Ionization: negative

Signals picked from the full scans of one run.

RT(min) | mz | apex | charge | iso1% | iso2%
15.39 | 141.926 | 1.3e1 | - | - | -
15.40 | 637.150 | 1.8e1 | - | - | -
15.40 | 127.925 | 9.1e0 | - | - | -
15.42 | 310.749 | 1.6e1 | - | - | -
15.42 | 234.818 | 2.2e1 | - | - | -
15.43 | 325.179 | 3.9e1 | 1 | 33 | -
15.43 | 102.938 | 2.5e1 | - | - | -
15.43 | 290.773 | 1.7e1 | - | - | -
15.43 | 141.922 | 1.3e1 | - | - | -
15.44 | 685.495 | 1.6e1 | - | - | -
15.45 | 406.269 | 3.3e1 | - | - | -
15.45 | 217.852 | 1.9e1 | - | - | -
15.45 | 374.710 | 1.5e1 | - | - | -
15.45 | 172.832 | 1.4e1 | - | - | -
15.45 | 793.460 | 6.1e0 | - | - | -
15.46 | 123.899 | 1.2e1 | - | - | -
15.47 | 308.745 | 3.2e1 | - | - | -
15.47 | 714.190 | 1.7e1 | - | - | -
15.47 | 421.219 | 1.5e1 | - | - | -
15.47 | 169.871 | 1.3e1 | - | - | -
15.47 | 341.712 | 1.2e1 | - | - | -
15.48 | 585.361 | 1.9e1 | - | - | -
15.48 | 120.900 | 1.1e1 | - | - | -
15.49 | 144.921 | 4.6e1 | - | - | -
15.49 | 118.927 | 2.7e1 | - | - | -
15.49 | 479.355 | 1.2e1 | - | - | -
15.49 | 711.505 | 1.0e1 | - | - | -
15.49 | 126.929 | 8.9e0 | - | - | -
15.50 | 162.850 | 1.2e1 | - | - | -
15.52 | 395.251 | 1.3e1 | - | - | -
15.52 | 655.598 | 8.2e0 | - | - | -
15.53 | 274.786 | 2.6e1 | - | - | -
15.53 | 407.258 | 1.9e1 | - | - | -
15.53 | 125.894 | 1.3e1 | - | - | -
15.53 | 275.797 | 1.0e1 | - | - | -
15.54 | 308.745 | 2.8e1 | - | - | -
15.54 | 709.456 | 2.1e1 | - | - | -
15.54 | 142.936 | 1.1e1 | - | - | -
15.55 | 201.858 | 2.0e1 | - | - | -
15.55 | 189.849 | 1.1e1 | - | - | -
15.55 | 312.753 | 1.1e1 | - | - | -
15.55 | 358.716 | 8.1e0 | - | - | -
15.56 | 492.103 | 1.4e1 | - | - | -
15.56 | 637.137 | 1.3e1 | - | - | -
15.58 | 627.430 | 2.7e1 | - | - | -
15.58 | 310.744 | 1.9e1 | - | - | -
15.58 | 471.327 | 1.6e1 | - | - | -
15.58 | 407.264 | 1.5e1 | - | - | -
15.59 | 114.936 | 3.0e1 | - | - | -
15.59 | 714.174 | 1.7e1 | - | - | -
15.61 | 494.102 | 1.9e1 | - | - | -
15.62 | 201.853 | 2.1e1 | - | - | -
15.62 | 135.896 | 1.8e1 | - | - | -
15.62 | 326.187 | 1.3e1 | - | - | -
15.63 | 925.218 | 2.9e1 | - | - | -
15.63 | 109.939 | 1.0e1 | - | - | -
15.64 | 381.272 | 3.8e1 | - | - | -
15.64 | 102.934 | 2.1e1 | - | - | -
15.64 | 208.825 | 2.1e1 | - | - | -
15.64 | 309.750 | 1.6e1 | - | - | -
15.64 | 339.194 | 1.5e1 | - | - | -
15.64 | 141.919 | 1.1e1 | - | - | -
15.65 | 145.922 | 1.1e1 | - | - | -
15.65 | 408.665 | 9.2e0 | - | - | -
15.65 | 487.621 | 8.1e0 | - | - | -
15.65 | 220.816 | 7.1e0 | - | - | -
15.66 | 310.749 | 1.7e1 | - | - | -
15.67 | 234.815 | 1.6e1 | - | - | -
15.67 | 290.776 | 1.2e1 | - | - | -
15.67 | 299.765 | 1.1e1 | - | - | -
15.67 | 190.859 | 7.1e0 | - | - | -
15.68 | 325.181 | 4.8e1 | - | - | -
15.68 | 184.859 | 2.5e1 | - | - | -
15.68 | 118.897 | 1.0e1 | - | - | -
15.68 | 392.698 | 8.1e0 | - | - | -
15.69 | 709.459 | 1.9e1 | - | - | -
15.69 | 306.748 | 1.7e1 | - | - | -
15.69 | 294.184 | 1.4e1 | - | - | -
15.69 | 126.933 | 1.1e1 | - | - | -
15.69 | 627.405 | 1.0e1 | - | - | -
15.70 | 684.466 | 1.9e1 | - | - | -
15.70 | 275.784 | 1.2e1 | - | - | -
15.70 | 118.928 | 2.7e1 | - | - | -
15.70 | 308.744 | 2.3e1 | - | - | -
15.70 | 926.228 | 1.9e1 | - | - | -
15.71 | 685.470 | 1.8e1 | - | - | -
15.71 | 471.325 | 1.5e1 | - | - | -
15.72 | 272.784 | 2.9e1 | - | - | -
15.73 | 217.849 | 1.1e1 | - | - | -
15.73 | 927.208 | 6.1e0 | - | - | -
15.74 | 276.788 | 1.4e1 | - | - | -
15.74 | 283.781 | 1.3e1 | - | - | -
15.74 | 123.903 | 1.2e1 | - | - | -
15.75 | 308.752 | 2.2e1 | - | - | -
15.75 | 684.448 | 1.6e1 | - | - | -
15.75 | 169.873 | 1.1e1 | - | - | -
15.75 | 292.760 | 7.1e0 | - | - | -
15.75 | 206.823 | 5.1e0 | - | - | -
15.75 | 925.234 | 2.6e1 | - | - | -
15.76 | 457.303 | 1.4e1 | - | - | -
15.78 | 492.102 | 2.1e1 | - | - | -
15.78 | 214.858 | 1.2e1 | - | - | -
15.78 | 326.192 | 1.2e1 | - | - | -
15.78 | 118.896 | 1.0e1 | - | - | -
15.79 | 406.266 | 3.5e1 | - | - | -
15.79 | 183.853 | 2.0e1 | - | - | -
15.79 | 926.249 | 1.6e1 | - | - | -
15.79 | 343.732 | 1.0e1 | - | - | -
15.79 | 145.933 | 9.1e0 | - | - | -
15.80 | 383.699 | 1.4e1 | - | - | -
15.81 | 356.159 | 2.3e1 | - | - | -
15.81 | 197.808 | 1.8e1 | - | - | -
15.81 | 299.256 | 1.2e1 | - | - | -
15.81 | 481.328 | 2.3e1 | - | - | -
15.81 | 657.411 | 1.1e1 | - | - | -
15.81 | 697.464 | 1.1e1 | - | - | -
15.81 | 408.668 | 8.1e0 | - | - | -
15.82 | 101.931 | 4.6e1 | - | - | -
15.82 | 485.284 | 4.3e1 | - | - | -
15.82 | 427.164 | 1.6e1 | - | - | -
15.82 | 222.843 | 1.5e1 | - | - | -
15.82 | 789.219 | 7.1e0 | - | - | -
15.83 | 255.231 | 2.3e1 | - | - | -
15.83 | 172.864 | 1.2e1 | - | - | -
15.83 | 727.487 | 9.1e0 | - | - | -
15.84 | 325.184 | 4.4e1 | - | - | -
15.84 | 197.853 | 1.3e1 | - | - | -
15.84 | 1001.232 | 1.3e1 | - | - | -
15.86 | 357.156 | 2.6e1 | - | - | -
15.86 | 101.933 | 4.3e1 | - | - | -
15.86 | 627.410 | 1.0e1 | - | - | -
15.87 | 235.825 | 1.3e1 | - | - | -
15.87 | 123.904 | 1.0e1 | - | - | -
15.88 | 684.473 | 1.4e1 | - | - | -
15.88 | 169.875 | 7.3e0 | - | - | -
15.89 | 713.166 | 2.7e1 | - | - | -
15.89 | 926.232 | 1.6e1 | - | - | -
15.90 | 316.784 | 1.1e1 | - | - | -
15.90 | 277.143 | 8.6e0 | - | - | -
15.91 | 118.925 | 1.9e1 | - | - | -
15.91 | 195.806 | 1.7e1 | - | - | -
15.91 | 283.780 | 1.6e1 | - | - | -
15.91 | 162.837 | 1.6e1 | - | - | -
15.91 | 202.855 | 1.3e1 | - | - | -
15.91 | 437.323 | 1.2e1 | - | - | -
15.91 | 669.522 | 1.1e1 | - | - | -
15.91 | 118.896 | 1.0e1 | - | - | -
15.92 | 155.868 | 6.6e0 | - | - | -
15.92 | 406.270 | 3.4e1 | - | - | -
15.93 | 683.475 | 3.8e1 | - | - | -
15.94 | 160.840 | 1.9e1 | - | - | -
15.94 | 409.280 | 1.6e1 | - | - | -
15.94 | 326.184 | 1.3e1 | - | - | -
15.94 | 214.861 | 7.1e0 | - | - | -
15.95 | 485.269 | 3.2e1 | - | - | -
15.95 | 197.858 | 1.5e1 | - | - | -
15.95 | 381.175 | 9.1e0 | - | - | -
15.96 | 102.937 | 2.7e1 | - | - | -
15.97 | 308.750 | 2.9e1 | - | - | -
15.97 | 339.196 | 2.0e1 | - | - | -
15.97 | 685.487 | 1.8e1 | - | - | -
15.97 | 118.903 | 1.6e1 | - | - | -
15.97 | 185.869 | 1.0e1 | - | - | -
15.97 | 201.854 | 3.6e1 | - | - | -
15.97 | 465.323 | 2.3e1 | - | - | -
15.98 | 144.924 | 3.6e1 | - | - | -
15.98 | 453.322 | 2.5e1 | - | - | -
15.98 | 272.786 | 1.8e1 | - | - | -
15.98 | 486.290 | 1.0e1 | - | - | -
15.99 | 499.348 | 2.8e1 | - | - | -
16.00 | 216.848 | 3.6e1 | - | - | -
16.00 | 711.481 | 1.5e1 | - | - | -
16.00 | 123.901 | 1.0e1 | - | - | -
16.01 | 265.146 | 1.1e1 | - | - | -
16.02 | 325.181 | 4.8e1 | - | - | -
16.02 | 184.861 | 3.3e1 | - | - | -
16.02 | 144.921 | 3.0e1 | - | - | -
16.02 | 627.414 | 1.6e1 | - | - | -
16.02 | 927.233 | 1.4e1 | - | - | -
16.02 | 494.110 | 1.3e1 | - | - | -
16.03 | 293.176 | 4.9e1 | - | - | -
16.03 | 409.264 | 3.1e1 | - | - | -
16.03 | 118.899 | 8.8e0 | - | - | -
16.04 | 710.488 | 1.5e1 | - | - | -
16.04 | 174.864 | 1.0e1 | - | - | -
16.05 | 306.743 | 1.4e1 | - | - | -
16.05 | 326.185 | 1.1e1 | - | - | -
16.06 | 481.326 | 2.2e1 | - | - | -
16.06 | 926.236 | 1.6e1 | - | - | -
16.08 | 199.799 | 1.4e1 | - | - | -
16.08 | 197.807 | 3.7e1 | - | - | -
16.08 | 114.931 | 3.1e1 | - | - | -
16.08 | 424.376 | 1.7e1 | - | - | -
16.09 | 339.197 | 2.0e1 | - | - | -
16.09 | 174.863 | 1.5e1 | - | - | -
16.09 | 713.483 | 6.1e0 | - | - | -
16.10 | 457.298 | 1.3e1 | - | - | -
16.10 | 297.733 | 8.1e0 | - | - | -
16.11 | 197.858 | 1.4e1 | - | - | -
16.11 | 173.869 | 8.1e0 | - | - | -
